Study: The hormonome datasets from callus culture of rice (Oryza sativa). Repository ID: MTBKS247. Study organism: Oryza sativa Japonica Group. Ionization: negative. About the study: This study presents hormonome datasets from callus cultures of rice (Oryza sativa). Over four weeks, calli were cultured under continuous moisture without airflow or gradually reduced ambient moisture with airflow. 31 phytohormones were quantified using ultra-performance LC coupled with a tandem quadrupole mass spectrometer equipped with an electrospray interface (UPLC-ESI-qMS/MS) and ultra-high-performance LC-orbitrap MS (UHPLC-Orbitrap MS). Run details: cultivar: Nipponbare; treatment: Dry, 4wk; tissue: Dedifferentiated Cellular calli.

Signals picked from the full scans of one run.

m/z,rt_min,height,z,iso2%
289.084,6.09,2.8e4,-,-
289.051,6.09,2.1e4,-,-
289.140,6.14,1.1e4,-,-
291.091,6.16,4.5e5,-,-
291.171,6.16,1.1e5,-,-
289.166,6.17,6.1e6,-,-
291.181,6.17,1.3e5,-,-
289.012,6.24,6.1e3,-,-
290.988,6.28,1.5e3,-,-
289.139,6.28,4.1e3,-,-
289.050,6.28,2.9e3,-,-
289.202,6.28,1.8e3,-,-
291.164,6.32,9.1e4,-,-
291.063,6.32,2.9e4,-,-
291.117,6.32,1.5e4,-,-
291.099,6.33,2.2e4,-,-
289.113,6.34,1.2e6,-,-
291.145,6.40,6.3e5,-,-
291.181,6.40,1.2e5,-,-
289.140,6.41,1.4e4,-,-
288.958,6.45,2.5e3,-,-
291.091,6.45,2.5e6,-,-
289.039,6.46,6.3e3,-,-
291.108,6.47,3.3e5,-,-
289.183,6.48,1.8e4,-,-
289.105,6.51,3.5e4,-,-
289.179,6.51,1.1e4,-,-
291.161,6.55,1.5e3,-,-
289.051,6.56,1.4e5,-,-
289.166,6.61,2.4e6,-,-
291.171,6.61,4.0e4,-,-
289.076,6.64,5.7e4,-,-
291.047,6.65,8.4e3,-,-
289.061,6.65,9.5e3,-,-
289.130,6.68,1.7e6,-,-
291.135,6.68,2.7e4,-,-
291.118,6.68,1.2e4,-,-
291.055,6.70,5.9e4,-,-
291.063,6.70,2.1e4,-,-
289.142,6.70,7.9e3,-,-
289.139,6.74,1.1e4,-,-
291.181,6.76,1.3e5,-,-
289.121,6.79,8.8e3,-,-
289.112,6.83,2.9e5,-,-
291.096,6.84,3.5e5,-,-
289.083,6.87,6.0e6,-,-
291.055,6.89,1.1e5,-,-
289.105,6.89,4.0e4,-,-
289.140,6.90,1.4e4,-,-
291.162,6.93,2.2e3,-,-
291.159,6.96,3.5e3,-,-
291.012,6.97,1.0e4,-,-
291.196,7.01,2.0e3,-,-
291.072,7.02,1.5e4,-,-
289.076,7.04,2.8e5,-,-
291.181,7.04,9.9e4,-,-
291.195,7.07,1.7e3,-,-
289.202,7.07,1.2e3,-,-
289.142,7.09,7.9e3,-,-
291.099,7.10,7.2e4,-,-
291.091,7.16,5.3e5,-,-
289.084,7.16,2.8e5,-,-
291.055,7.18,2.6e5,-,-
291.145,7.19,3.9e5,-,-
291.171,7.24,5.1e4,-,-
289.166,7.24,3.0e6,-,-
289.062,7.27,3.6e4,-,-
290.988,7.32,1.9e3,-,-
289.093,7.34,1.2e5,-,-
289.202,7.40,5.3e3,-,-
291.136,7.44,3.3e5,-,-
289.130,7.44,3.2e6,-,-
291.145,7.46,1.2e6,-,-
291.091,7.48,4.2e5,-,-
289.012,7.49,3.8e3,-,-
141.056,7.53,3.7e4,-,-
137.004,7.57,1.1e3,-,-
141.019,7.58,2.0e4,-,-
141.031,7.60,3.1e3,-,-
136.992,7.60,6.0e3,-,-
140.986,7.61,2.5e4,-,-
141.075,7.63,7.9e2,-,-
141.050,7.64,3.5e3,-,-
137.020,7.65,5.4e3,-,-
141.008,7.66,6.0e2,-,-
137.100,7.67,1.6e3,-,-
141.050,7.68,4.0e3,-,-
137.020,7.70,3.7e3,-,-
137.072,7.71,5.6e2,-,-
141.038,7.72,5.0e2,-,-
136.991,7.75,4.1e3,-,-
137.020,7.76,2.1e3,-,-
137.024,7.80,1.8e5,-,-
141.017,7.81,2.7e4,-,-
140.986,7.83,2.7e4,-,-
136.991,7.85,3.5e3,-,-
137.030,7.85,1.4e3,-,-
141.092,7.86,1.5e4,-,-
137.030,7.87,1.1e3,-,-
136.999,7.87,1.0e3,-,-
137.097,7.88,2.2e3,-,-
140.986,7.91,2.4e4,-,-
137.004,7.93,7.8e2,-,-
136.974,7.94,9.4e2,-,-
136.991,7.95,2.9e3,-,-
136.999,7.95,1.2e3,-,-
137.036,7.97,2.5e3,-,-
141.050,7.99,2.3e5,-,-
137.061,7.99,1.5e4,-,-
140.994,8.08,4.5e2,-,-
136.991,8.08,2.3e3,-,-
137.030,8.09,5.8e2,-,-
136.991,8.15,2.8e3,-,-
137.061,8.19,3.9e3,-,-
137.036,8.19,2.4e3,-,-
141.067,8.19,5.4e2,-,-
137.044,8.20,9.1e2,-,-
141.092,8.23,2.0e4,-,-
141.019,8.25,1.9e4,-,-
136.991,8.25,2.7e3,-,-
137.097,8.26,8.5e3,-,-
141.031,8.26,3.1e3,-,-
136.999,8.28,1.1e3,-,-
136.992,8.33,4.0e3,-,-
137.036,8.33,2.3e3,-,-
141.019,8.34,2.1e4,-,-
141.056,8.35,2.1e4,-,-
141.019,8.37,2.0e4,-,-
137.036,8.38,2.6e3,-,-
136.999,8.39,9.4e2,-,-
141.019,8.42,1.9e4,-,-
137.049,8.46,1.3e3,-,-
137.036,8.50,2.8e3,-,-
141.002,8.51,1.4e3,-,-
137.097,8.54,7.4e3,-,-
136.991,8.54,2.5e3,-,-
137.044,8.54,1.3e3,-,-
137.061,8.55,4.3e3,-,-
136.991,8.57,2.5e3,-,-
141.038,8.59,1.2e4,-,-
141.092,8.61,1.5e4,-,-
140.986,8.64,2.7e4,-,-
141.019,8.68,2.0e4,-,-
137.036,8.68,3.0e3,-,-
347.056,8.72,3.8e3,-,-
349.151,8.73,7.8e5,-,-
347.136,8.75,2.5e5,-,-
347.119,8.75,3.6e4,-,-
347.207,8.76,7.3e4,-,-
349.025,8.78,9.7e3,-,-
349.187,8.81,1.3e7,-,-
347.089,8.82,2.4e5,-,-
347.225,8.87,2.1e3,-,-
347.172,8.90,1.5e6,-,-
347.056,8.94,3.0e3,-,-
347.037,8.98,1.7e3,-,-
347.099,9.00,1.2e4,-,-
346.984,9.00,2.1e3,-,-
349.187,9.02,2.2e6,-,-
347.154,9.02,2.2e4,-,-
349.163,9.03,9.9e5,-,-
349.151,9.05,5.8e5,-,-
347.148,9.08,3.7e3,-,-
346.984,9.10,1.9e3,-,-
347.225,9.14,1.5e3,-,-
349.178,9.17,1.0e4,-,-
347.191,9.19,2.7e4,-,-
347.081,9.19,1.1e4,-,-
349.097,9.19,7.0e4,-,-
347.145,9.30,1.8e4,-,-
349.133,9.38,5.0e4,-,-
347.126,9.38,8.9e5,-,-
349.178,9.39,2.5e4,-,-
347.135,9.41,2.6e5,-,-
349.187,9.43,4.4e5,-,-
349.090,9.46,3.0e4,-,-
349.204,9.46,1.2e4,-,-
347.100,9.47,6.6e3,-,-
349.202,9.49,1.5e4,-,-
349.164,9.49,4.0e3,-,-
174.122,9.52,8.5e2,-,-
174.078,9.53,1.0e3,-,-
178.978,9.53,7.4e3,-,-
179.083,9.56,3.4e3,-,-
178.999,9.61,4.8e3,-,-
179.088,9.63,1.0e4,-,-
174.122,9.66,9.5e2,-,-
179.119,9.70,1.4e4,-,-
174.056,9.70,7.4e3,-,-
179.002,9.80,2.5e3,-,-
174.085,9.82,1.5e5,-,-
174.122,9.86,4.7e3,-,-
174.095,9.89,1.3e3,-,-
174.049,9.90,1.6e3,-,-
179.056,9.94,7.4e3,-,-
179.014,10.02,9.0e3,-,-
178.978,10.03,8.3e3,-,-
179.048,10.09,1.8e5,-,-
174.102,10.12,1.5e3,-,-
179.002,10.19,1.2e5,-,-
174.068,10.20,5.2e3,-,-
174.049,10.20,1.3e3,-,-
174.078,10.21,7.9e2,-,-
179.119,10.28,3.8e4,-,-
179.035,10.29,1.7e5,-,-
174.041,10.33,2.6e3,-,-
174.096,10.35,1.8e3,-,-
174.122,10.38,4.2e3,-,-
179.108,10.43,6.8e3,-,-
179.079,10.55,2.1e3,-,-
174.049,10.58,1.5e3,-,-
179.088,10.59,3.2e5,-,-
178.978,10.66,7.5e3,-,-
174.110,10.67,1.0e3,-,-
174.056,10.70,6.3e4,-,-
179.119,10.78,2.0e3,-,-
174.077,10.82,2.4e3,-,-
179.119,10.91,9.6e2,-,-
174.092,10.92,1.6e3,-,-
179.002,10.92,8.0e2,-,-
178.999,10.93,4.7e3,-,-
174.049,10.94,1.8e3,-,-
179.063,10.96,1.8e3,-,-
174.110,10.97,1.6e3,-,-
179.071,11.00,3.0e5,-,-
179.083,11.07,2.8e3,-,-
179.119,11.08,1.4e3,-,-
174.078,11.14,1.0e4,-,-
179.062,11.17,1.8e3,-,-
179.046,11.18,2.2e3,-,-
178.978,11.19,9.7e3,-,-
179.063,11.19,1.9e3,-,-
174.020,11.20,2.3e3,-,-
179.014,11.20,8.1e3,-,-
179.082,11.24,1.1e3,-,-
179.119,11.25,2.2e3,-,-
179.026,11.34,2.6e3,-,-
179.035,11.37,5.9e5,-,-
174.049,11.39,1.3e3,-,-
179.027,11.41,3.3e3,-,-
179.083,11.44,8.4e2,-,-
174.078,11.46,1.0e3,-,-
179.087,11.48,6.1e2,-,-
263.112,11.53,1.7e5,-,-
269.087,11.55,1.9e4,-,-
263.041,11.56,1.4e3,-,-
269.249,11.60,1.9e3,-,-
269.115,11.61,5.7e3,-,-
263.093,11.65,1.3e4,-,-
269.159,11.67,2.5e3,-,-
269.249,11.67,1.3e3,-,-
269.155,11.67,7.9e2,-,-
263.069,11.67,1.0e4,-,-
269.151,11.72,3.4e3,-,-
263.056,11.74,4.6e3,-,-
269.151,11.78,3.3e3,-,-
263.150,11.81,2.7e5,-,-
263.041,11.84,1.5e3,-,-
263.104,11.85,9.7e3,-,-
269.060,11.86,1.4e3,-,-
269.006,11.87,1.6e3,-,-
263.041,11.90,1.4e3,-,-
263.165,11.91,1.3e3,-,-
269.150,11.95,1.1e4,-,-
269.127,11.99,4.7e3,-,-
269.140,12.02,1.1e6,-,-
263.035,12.05,1.1e3,-,-
269.067,12.06,3.8e4,-,-
269.151,12.07,6.6e3,-,-
263.165,12.10,9.6e2,-,-
269.079,12.11,3.0e3,-,-
269.094,12.12,1.0e4,-,-
263.129,12.12,3.1e5,-,-
263.140,12.16,1.5e4,-,-
263.093,12.17,1.8e4,-,-
263.077,12.18,3.1e4,-,-
269.103,12.18,2.1e5,-,-
269.195,12.22,1.7e3,-,-
269.151,12.25,3.9e3,-,-
269.088,12.25,3.6e3,-,-
269.088,12.30,1.5e3,-,-
263.150,12.31,9.7e6,-,-
269.093,12.38,5.0e4,-,-
269.045,12.42,2.9e3,-,-
263.069,12.42,3.3e3,-,-
269.159,12.42,5.8e3,-,-
263.104,12.43,4.4e3,-,-
263.056,12.47,4.0e3,-,-
269.150,12.48,1.7e5,-,-
263.041,12.49,3.5e3,-,-
269.103,12.51,9.8e4,-,-
269.059,12.54,1.6e3,-,-
262.976,12.56,2.3e3,-,-
269.087,12.58,2.8e4,-,-
263.092,12.59,4.9e4,-,-
269.140,12.65,5.1e5,-,-
263.113,12.66,6.8e3,-,-
263.069,12.67,5.1e4,-,-
269.151,12.68,5.8e3,-,-
269.060,12.70,1.3e3,-,-
262.976,12.75,1.5e3,-,-
263.041,12.75,1.2e3,-,-
269.006,12.79,1.4e3,-,-
263.150,12.80,2.4e5,-,-
269.159,12.81,1.6e3,-,-
263.096,12.86,8.4e4,-,-
263.129,12.86,2.9e4,-,-
263.177,12.90,2.6e3,-,-
263.041,12.90,1.5e3,-,-
269.176,12.91,7.4e4,-,-
269.060,12.93,2.3e4,-,-
263.077,12.93,3.1e4,-,-
269.159,12.96,6.2e3,-,-
263.150,12.98,1.6e5,-,-
269.123,12.98,2.9e5,-,-
269.140,13.00,9.7e5,-,-
263.087,13.02,5.1e3,-,-
263.177,13.02,3.1e3,-,-
269.166,13.05,5.5e5,-,-
263.165,13.05,1.7e3,-,-
269.176,13.10,9.5e4,-,-
263.129,13.11,1.2e5,-,-
269.039,13.14,2.6e3,-,-
263.150,13.14,8.2e4,-,-
269.248,13.16,1.4e3,-,-
269.155,13.20,3.7e3,-,-
268.999,13.26,3.5e4,-,-
269.077,13.29,3.4e3,-,-
263.105,13.30,8.7e3,-,-
269.151,13.31,8.3e3,-,-
263.165,13.31,1.4e3,-,-
269.123,13.34,2.2e5,-,-
263.176,13.35,9.4e2,-,-
269.155,13.37,1.3e3,-,-
263.069,13.39,1.0e4,-,-
269.167,13.42,4.1e3,-,-
263.077,13.42,2.8e4,-,-
263.085,13.42,5.0e3,-,-
269.155,13.44,1.4e3,-,-
269.167,13.47,5.0e3,-,-
269.151,13.48,3.2e3,-,-
263.177,13.48,2.0e3,-,-
263.056,13.49,4.1e3,-,-
268.999,13.51,1.5e4,-,-
269.249,13.52,1.1e3,-,-
269.167,13.54,2.6e3,-,-
269.006,13.54,1.4e3,-,-
263.113,13.56,7.7e3,-,-
269.151,13.58,1.1e4,-,-
269.155,13.61,1.6e3,-,-
263.187,13.61,2.3e3,-,-
269.176,13.63,7.7e4,-,-
263.177,13.65,4.2e3,-,-
263.069,13.66,1.5e4,-,-
269.122,13.69,1.0e5,-,-
262.988,13.70,7.2e3,-,-
269.103,13.75,3.8e6,-,-
263.096,13.75,1.6e5,-,-
263.187,13.79,3.8e3,-,-
263.041,13.80,2.3e3,-,-
269.212,13.80,6.8e3,-,-
263.057,13.81,2.2e3,-,-
269.083,13.85,1.5e4,-,-
263.104,13.86,6.1e3,-,-
263.140,13.87,3.4e3,-,-
269.159,13.89,2.0e3,-,-
269.154,13.95,2.2e3,-,-
263.096,13.95,9.3e4,-,-
269.116,13.96,1.1e4,-,-
269.059,13.97,1.8e3,-,-
269.159,14.03,1.9e3,-,-
268.999,14.06,5.2e3,-,-
263.150,14.07,1.3e5,-,-
269.249,14.08,1.3e3,-,-
263.177,14.11,1.4e3,-,-
269.140,14.12,4.6e5,-,-
263.086,14.13,1.7e3,-,-
263.140,14.17,2.6e3,-,-
269.067,14.19,3.3e3,-,-
269.103,14.23,3.1e6,-,-
263.177,14.25,4.1e3,-,-
263.056,14.26,2.4e3,-,-
269.176,14.26,1.9e5,-,-
262.993,14.31,8.6e2,-,-
269.165,14.36,1.9e3,-,-
268.999,14.41,1.8e3,-,-
263.006,14.41,1.6e4,-,-
269.006,14.45,1.3e3,-,-
263.041,14.47,2.0e3,-,-
263.187,14.47,1.6e3,-,-
263.165,14.47,1.0e3,-,-
269.155,14.47,1.6e3,-,-
269.083,14.47,1.3e3,-,-
263.069,14.48,1.6e3,-,-
269.128,14.49,3.5e3,-,-
214.108,14.53,4.3e3,-,-
214.088,14.54,3.1e3,-,-
214.003,14.57,1.8e3,-,-
214.105,14.57,1.8e3,-,-
214.117,14.60,5.4e5,-,-
